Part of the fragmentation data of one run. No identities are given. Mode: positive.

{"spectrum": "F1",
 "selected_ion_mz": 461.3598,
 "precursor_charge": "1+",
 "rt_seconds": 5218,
 "moz": [303.129,289.121,155.119,99.106,307.309,321.194,149.115,113.111,167.076,306.698,443.500],
 "rel": [100,99,69,42,41,36,11,9,5,4,3]}

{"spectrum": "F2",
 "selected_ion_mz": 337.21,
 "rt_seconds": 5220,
 "moz": [319.346,301.337,179.197,295.260,151.032,291.268,277.280,296.195,254.108,302.370,212.246,275.228,238.102,109.088,211.103,279.173,249.212,77.039],
 "rel": [100,50,42,39,37,34,29,26,25,23,19,18,18,17,16,16,14,14]}

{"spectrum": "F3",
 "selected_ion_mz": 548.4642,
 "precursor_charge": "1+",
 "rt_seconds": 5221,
 "moz": [530.575,531.475,490.235,305.220,489.305,464.009,475.332,521.695,463.172,306.163,286.083,512.334,299.304,473.436,295.260,532.324,345.384,436.096],
 "rel": [100,82,53,39,38,31,30,26,26,20,19,18,17,16,16,15,14,14]}

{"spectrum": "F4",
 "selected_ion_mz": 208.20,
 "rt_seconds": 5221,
 "moz": [100.112],
 "rel": [100]}

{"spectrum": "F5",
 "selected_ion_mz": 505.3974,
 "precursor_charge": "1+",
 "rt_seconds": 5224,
 "moz": [488.467,446.974,463.955,449.233,369.980,477.566,282.233,386.478,459.346,469.323,431.316,496.790,387.361,414.789,486.680,235.250,496.072,411.326],
 "rel": [100,64,46,43,42,37,36,34,32,28,27,26,23,22,21,20,18,18]}

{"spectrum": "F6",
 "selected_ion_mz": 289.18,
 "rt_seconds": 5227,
 "moz": [106.122,271.263,229.218,227.155,203.191,243.221,230.134,231.139,273.276,176.975,272.194,105.099,167.106,204.967,247.010,219.092,125.006,114.094],
 "rel": [100,94,87,27,27,25,24,24,21,21,20,20,18,14,12,11,11,10]}

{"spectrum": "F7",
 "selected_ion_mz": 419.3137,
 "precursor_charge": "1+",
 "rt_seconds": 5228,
 "moz": [275.226,127.140,261.077,289.250,293.076,149.011,402.439,334.014,360.989,345.278,70.969,279.185,363.180,140.050,307.351,265.314,375.286,397.439],
 "rel": [100,64,27,24,22,21,18,12,11,10,9,7,6,6,5,5,5,4]}

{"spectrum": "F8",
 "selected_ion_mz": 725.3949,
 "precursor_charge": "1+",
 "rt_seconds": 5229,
 "moz": [708.216,351.364,608.791,666.520,333.328,627.636,364.117,340.039,365.341,707.022,602.551,667.664,362.409,709.217,665.661,672.606,626.675,580.599],
 "rel": [100,95,51,48,47,40,25,19,16,11,11,11,10,10,9,8,8,7]}

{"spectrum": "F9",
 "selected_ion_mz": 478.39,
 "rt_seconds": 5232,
 "moz": [419.850,360.837,304.902,322.913,167.993,102.127,263.897,418.855,290.935,383.239,302.906,457.546,191.177,228.979],
 "rel": [100,31,25,22,14,5,5,4,3,3,3,3,3,2]}

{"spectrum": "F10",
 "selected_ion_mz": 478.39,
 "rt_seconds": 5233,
 "moz": [460.311,461.337,420.066,418.763,167.999,469.395,436.874,348.311,342.957,393.249,381.373,433.344,137.089,394.154,435.162,341.948,335.317,451.425],
 "rel": [100,69,60,33,32,24,20,17,16,15,14,13,13,12,11,11,9,9]}

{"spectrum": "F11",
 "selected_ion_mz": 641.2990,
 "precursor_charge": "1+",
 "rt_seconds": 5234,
 "moz": [624.241,267.325,340.001,623.035,556.169,579.132,621.789,210.891,439.327,467.115],
 "rel": [100,43,28,12,6,3,2,2,2,2]}

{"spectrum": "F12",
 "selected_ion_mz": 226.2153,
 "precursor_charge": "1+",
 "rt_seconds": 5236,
 "moz": [208.163,166.187,209.228,185.003,167.153,138.160,57.978,140.049,168.130,123.131,155.203,190.183,142.160,148.146],
 "rel": [100,61,39,37,22,19,15,13,12,12,12,6,4,2]}

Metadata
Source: Homo sapiens
Instrument: LTQ Orbitrap Velos
This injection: treatment: mock infection; time: 0 h; extract: MPLEx chloroform phase (lipids); material: primary human microvascular endothelial cells; method: lipidomics, positive mode, HSS T3 column, LTQ Orbitrap Velos
Data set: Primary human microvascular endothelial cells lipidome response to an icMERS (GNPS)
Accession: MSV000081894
